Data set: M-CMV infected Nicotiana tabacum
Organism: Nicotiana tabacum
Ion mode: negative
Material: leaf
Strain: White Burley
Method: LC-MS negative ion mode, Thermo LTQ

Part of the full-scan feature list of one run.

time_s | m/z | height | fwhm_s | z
331 | 170.1 | 1.3e3 | 6 | -
331 | 785.6 | 1.3e3 | 5 | -
331 | 889.5 | 1.2e3 | 6 | -
331 | 780.7 | 1.2e3 | 3 | -
331 | 175.1 | 1.0e3 | 6 | -
331 | 231.2 | 9.5e2 | 5 | -
331 | 838.6 | 9.5e2 | 2 | -
331 | 893.5 | 7.5e2 | 4 | -
332 | 864.7 | 4.2e3 | 2 | 1
332 | 334.5 | 4.2e3 | 8 | -
332 | 673.0 | 3.2e3 | 2 | -
332 | 797.8 | 3.1e3 | 3 | 1
332 | 727.6 | 2.9e3 | 3 | -
332 | 904.6 | 2.7e3 | 4 | -
332 | 190.3 | 2.3e3 | 4 | -
332 | 515.5 | 1.9e3 | 5 | -
332 | 335.4 | 1.9e3 | 1 | -
332 | 845.9 | 1.9e3 | 2 | -
332 | 639.7 | 1.6e3 | 4 | -
332 | 755.5 | 1.5e3 | 5 | -
332 | 506.8 | 1.4e3 | 5 | -
332 | 985.6 | 1.2e3 | 7 | -
332 | 947.6 | 1.1e3 | 3 | -
332 | 933.5 | 1.0e3 | 4 | -
332 | 493.5 | 9.2e2 | 3 | -
332 | 451.4 | 9.1e2 | 4 | -
332 | 453.6 | 8.6e2 | 3 | -
332 | 717.0 | 4.2e3 | 1 | -
332 | 734.7 | 4.1e3 | 4 | -
332 | 863.6 | 3.8e3 | 4 | -
332 | 321.4 | 3.8e3 | 2 | -
332 | 360.5 | 3.0e3 | 6 | -
332 | 524.6 | 2.9e3 | 4 | -
332 | 597.6 | 2.6e3 | 4 | -
332 | 552.7 | 2.6e3 | 10 | -
332 | 905.6 | 2.5e3 | 3 | -
332 | 635.6 | 2.5e3 | 6 | -
332 | 693.9 | 2.3e3 | 2 | 1
332 | 361.4 | 2.2e3 | 7 | -
332 | 383.6 | 1.9e3 | 4 | -
332 | 139.1 | 1.4e3 | 7 | -
332 | 671.6 | 1.1e3 | 3 | -
333 | 876.7 | 4.4e3 | 6 | 1
333 | 687.7 | 3.3e3 | 5 | -
333 | 328.7 | 2.7e3 | 9 | -
333 | 815.6 | 2.5e3 | 3 | -
333 | 497.5 | 2.3e3 | 5 | -
333 | 465.5 | 2.3e3 | 3 | -
333 | 997.8 | 1.9e3 | 2 | -
333 | 326.4 | 1.8e3 | 6 | -
333 | 350.7 | 1.5e3 | 4 | -
333 | 704.8 | 1.5e3 | 7 | -
333 | 968.2 | 1.4e3 | 2 | -
333 | 393.7 | 1.4e3 | 5 | -
333 | 706.8 | 1.2e3 | 5 | -
333 | 903.5 | 3.1e3 | 3 | -
333 | 928.6 | 2.3e3 | 11 | -
333 | 946.5 | 1.8e3 | 3 | -
333 | 813.8 | 1.5e3 | 4 | -
333 | 221.2 | 1.1e3 | 4 | -
333 | 722.3 | 3.8e3 | 1 | -
333 | 593.4 | 3.0e3 | 2 | -
333 | 425.5 | 2.9e3 | 2 | -
333 | 701.7 | 2.5e3 | 6 | -
333 | 525.7 | 2.3e3 | 4 | -
333 | 449.5 | 1.7e3 | 6 | -
333 | 609.3 | 1.0e3 | 4 | -
334 | 861.6 | 3.3e3 | 6 | -
334 | 944.6 | 2.3e3 | 5 | -
334 | 148.2 | 1.7e3 | 3 | -
334 | 469.5 | 1.3e3 | 4 | -
334 | 250.4 | 1.1e3 | 13 | -
334 | 705.7 | 2.3e3 | 10 | -
334 | 358.7 | 2.3e3 | 5 | -
334 | 538.6 | 2.0e3 | 7 | -
334 | 402.3 | 1.8e3 | 4 | -
334 | 90.0 | 1.6e3 | 3 | -
334 | 298.5 | 1.5e3 | 8 | -
334 | 232.2 | 1.3e3 | 9 | -
334 | 798.6 | 1.2e3 | 3 | -
334 | 209.2 | 1.1e3 | 6 | -
334 | 564.6 | 8.4e2 | 4 | -
335 | 757.5 | 3.9e3 | 2 | -
335 | 321.4 | 2.6e3 | 2 | -
335 | 801.6 | 1.8e3 | 7 | 1
335 | 369.6 | 1.3e3 | 2 | -
335 | 153.2 | 1.1e3 | 5 | -
335 | 613.4 | 3.4e3 | 3 | -
335 | 352.7 | 2.7e3 | 5 | -
335 | 844.9 | 2.7e3 | 4 | -
335 | 885.4 | 2.6e3 | 3 | -
335 | 578.5 | 2.4e3 | 3 | -
335 | 747.8 | 2.4e3 | 6 | -
335 | 961.7 | 1.7e3 | 5 | -
335 | 549.6 | 1.2e3 | 9 | -
335 | 225.1 | 1.1e3 | 3 | -
336 | 681.7 | 3.9e3 | 6 | 1
336 | 516.4 | 3.4e3 | 2 | -
336 | 604.7 | 2.7e3 | 3 | -
336 | 650.9 | 2.5e3 | 3 | -
